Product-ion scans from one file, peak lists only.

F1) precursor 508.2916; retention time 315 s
	mz 490.2805 intens 1000
	mz 491.2836 intens 320
	mz 472.2683 intens 254
	mz 454.2601 intens 141
	mz 436.2490 intens 124
	mz 508.2916 intens 95
	mz 473.2739 intens 82
	mz 492.2887 intens 70
	mz 418.2396 intens 70
	mz 455.2648 intens 43
	mz 437.2486 intens 43
